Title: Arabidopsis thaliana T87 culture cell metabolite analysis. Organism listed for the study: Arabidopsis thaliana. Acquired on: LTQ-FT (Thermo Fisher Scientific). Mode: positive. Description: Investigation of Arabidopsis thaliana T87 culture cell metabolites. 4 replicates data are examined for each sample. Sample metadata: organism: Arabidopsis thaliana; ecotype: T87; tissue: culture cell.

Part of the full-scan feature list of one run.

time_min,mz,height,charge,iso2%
28.95,1294.390,6.5e4,-,-
28.95,1292.392,6.3e4,-,-
28.95,1050.758,6.2e4,-,-
28.95,1052.315,6.1e4,2,-
28.95,989.533,6.1e4,1,-
28.95,1203.859,5.5e4,-,-
28.95,1125.140,5.3e4,-,-
28.95,934.118,5.0e4,-,-
28.97,990.125,1.7e5,1,-
28.97,1121.874,1.4e5,-,-
28.97,1052.007,1.3e5,1,-
28.97,1121.673,8.2e4,-,-
28.97,1051.068,7.6e4,2,-
28.97,1053.194,6.5e4,-,-
28.97,1290.698,5.4e4,-,-
28.97,991.183,5.3e4,-,-
28.97,885.899,4.9e4,-,-
28.98,1291.469,1.2e5,-,-
28.98,1121.740,1.1e5,3,-
28.98,990.007,1.0e5,-,-
28.98,1201.221,9.1e4,-,-
28.98,1123.008,8.6e4,-,-
28.98,1118.734,8.3e4,-,-
28.98,1202.293,7.2e4,-,-
28.98,1121.605,6.7e4,-,-
28.98,1201.647,6.3e4,2,-
28.98,988.299,5.7e4,-,-
28.98,988.239,5.5e4,-,-
28.98,1203.219,5.5e4,-,-
29.00,1052.069,1.1e5,1,-
29.00,989.949,1.0e5,-,-
29.00,933.061,9.0e4,-,-
29.00,1123.411,8.2e4,-,-
29.00,1294.549,6.4e4,-,-
29.00,1123.140,6.0e4,-,-
29.00,1121.003,6.0e4,-,-
29.00,1121.139,5.6e4,-,-
29.01,1202.369,6.9e4,1,-
29.01,935.284,5.8e4,-,-
29.03,990.243,1.3e5,-,-
29.03,1201.862,9.6e4,-,-
29.03,1051.633,9.4e4,-,-
29.03,1123.340,8.7e4,-,-
29.03,988.357,5.2e4,-,-
29.03,1203.505,4.9e4,-,-
29.06,1294.240,1.0e5,-,-
29.06,935.008,9.7e4,-,-
29.07,1121.941,1.1e5,-,-
29.09,1051.884,1.2e5,-,-
29.09,1294.625,9.9e4,-,-
29.09,1294.397,8.7e4,-,-
29.09,1053.254,6.7e4,-,-
29.10,1201.720,4.8e4,-,-
29.15,1118.934,5.1e4,-,-
29.16,1051.569,5.1e4,-,-
29.18,885.953,5.9e4,-,-
29.19,1119.071,1.0e5,-,-
29.21,1053.129,7.2e4,-,-
29.39,987.417,6.5e4,-,-
29.39,1198.788,5.7e4,-,-
29.50,1052.072,6.7e4,-,-
29.62,990.068,5.8e4,-,-
29.65,1122.073,4.8e4,-,-
29.72,1119.001,5.3e4,-,-
29.88,294.264,5.2e4,-,-
30.54,1119.207,5.0e4,-,-
30.70,935.286,5.1e4,-,-
36.78,671.326,8.9e4,1,7
36.78,649.344,8.3e4,1,-
36.79,666.371,1.3e5,1,6
37.51,666.371,5.5e4,1,-
39.28,675.268,1.7e5,1,12
39.28,872.446,7.4e4,1,19
40.45,699.357,6.9e5,1,9
40.45,349.679,5.9e4,2,-
40.47,1381.207,5.5e4,-,-
40.48,696.851,8.4e4,2,-
40.50,1373.782,9.7e4,1,-
40.50,1042.518,5.2e4,2,-
40.51,1034.533,1.0e5,2,-
40.51,1370.691,9.4e4,-,-
40.51,677.401,4.8e4,-,-
40.53,1372.708,9.2e4,2,-
40.53,695.385,9.0e4,-,-
40.54,1335.737,4.2e5,1,32
40.54,676.873,1.6e5,1,-
40.54,1001.482,7.8e4,1,-
40.54,1374.224,5.9e4,-,-
40.54,676.884,5.7e4,1,-
40.54,225.792,4.9e4,-,-
40.54,983.472,4.7e4,-,-
40.54,676.860,4.6e4,-,-
40.56,1353.747,1.5e6,1,31
40.56,659.365,1.1e6,1,8
40.56,839.428,1.9e5,1,-
40.56,821.418,1.2e5,1,-
40.56,1380.705,7.5e4,-,-
40.56,1375.645,6.3e4,1,36
40.56,353.264,5.1e4,-,-
40.56,1191.693,4.7e4,-,-
